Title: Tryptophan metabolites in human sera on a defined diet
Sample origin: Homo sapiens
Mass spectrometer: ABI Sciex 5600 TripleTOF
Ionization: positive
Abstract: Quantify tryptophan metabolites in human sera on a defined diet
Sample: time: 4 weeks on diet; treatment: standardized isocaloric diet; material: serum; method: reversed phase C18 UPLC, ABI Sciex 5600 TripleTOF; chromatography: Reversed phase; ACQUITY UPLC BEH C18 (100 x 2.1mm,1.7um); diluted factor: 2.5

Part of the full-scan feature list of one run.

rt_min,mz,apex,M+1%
5.02,185.137,1.1e2,-
5.02,85.001,5.0e1,-
5.06,276.047,5.8e2,-
5.06,98.969,4.6e2,-
5.06,259.194,4.1e2,-
5.06,391.330,3.7e2,-
5.06,214.164,3.4e2,-
5.06,351.343,2.5e2,-
5.06,465.497,1.8e2,-
5.06,201.129,1.8e2,-
5.06,445.174,1.8e2,-
5.06,116.985,1.4e2,-
5.06,303.920,1.3e2,-
5.06,355.150,1.2e2,-
5.06,115.950,1.1e2,-
5.06,202.129,1.1e2,-
5.06,175.133,1.1e2,-
5.06,136.124,1.1e2,-
5.06,102.064,9.5e1,-
5.06,139.052,9.2e1,-
5.06,230.124,8.7e1,-
5.06,275.921,8.7e1,-
5.06,107.057,8.1e1,-
5.06,84.088,7.2e1,-
5.06,141.082,6.2e1,-
5.06,156.080,5.4e1,-
5.10,111.053,5.3e2,-
5.10,129.066,4.1e2,-
5.10,55.011,2.7e2,-
5.10,126.972,2.5e2,-
5.10,72.942,2.2e2,-
5.10,234.116,1.3e2,-
5.10,138.990,1.0e2,-
5.10,253.206,7.2e1,-
5.10,109.073,6.5e1,-
5.10,70.996,6.0e1,-
5.10,111.973,5.6e1,-
5.10,129.982,4.5e1,-
5.14,120.091,9.8e2,-
5.14,349.223,7.9e2,-
5.14,166.102,3.6e2,-
5.14,383.339,1.8e2,-
5.14,239.262,7.6e1,-
5.18,80.055,2.9e2,-
5.18,55.937,2.1e2,-
5.18,71.934,1.9e2,-
5.18,179.087,1.3e2,-
5.18,369.394,1.1e2,-
5.18,157.100,5.5e1,-
5.18,184.903,5.1e1,-
5.22,190.068,9.4e2,-
5.22,89.946,8.3e2,-
5.22,215.147,5.4e2,-
5.22,84.966,5.1e2,-
5.22,353.356,4.3e2,-
5.22,220.135,3.9e2,-
5.22,99.976,3.5e2,-
5.22,205.107,2.9e2,-
5.22,242.132,2.8e2,-
5.22,190.952,2.6e2,-
5.22,122.107,2.4e2,-
5.22,124.049,2.3e2,-
5.22,179.124,2.0e2,-
5.22,177.072,2.0e2,-
5.22,182.098,1.7e2,-
5.22,181.140,1.7e2,-
5.22,73.949,1.6e2,-
5.22,111.090,1.6e2,-
5.22,225.981,1.5e2,-
5.22,175.993,1.5e2,-
5.22,223.930,1.3e2,-
5.22,113.117,1.2e2,-
5.22,108.053,7.9e1,-
5.22,119.966,5.5e1,-
5.25,225.135,3.8e2,-
5.25,212.149,3.4e2,-
5.25,129.065,2.7e2,-
5.25,165.107,1.5e2,-
5.25,207.123,1.2e2,-
5.25,243.912,8.9e1,-
5.25,172.007,8.1e1,-
5.25,235.119,6.3e1,-
5.25,103.965,5.2e1,-
5.25,218.891,4.4e1,-
5.29,183.120,6.1e2,-
5.29,137.109,2.9e2,-
5.29,119.096,1.6e2,-
5.33,279.189,1.1e2,-
5.33,206.110,5.7e1,-
5.37,251.112,4.8e1,-
5.41,141.104,1.0e3,-
5.41,151.090,1.0e3,-
5.41,289.194,8.3e2,-
5.41,145.062,8.2e2,-
5.41,95.093,7.9e2,-
5.41,105.078,4.4e2,-
5.41,114.101,3.3e2,-
5.41,127.050,3.3e2,-
5.41,283.147,3.2e2,-
5.41,81.075,3.0e2,-
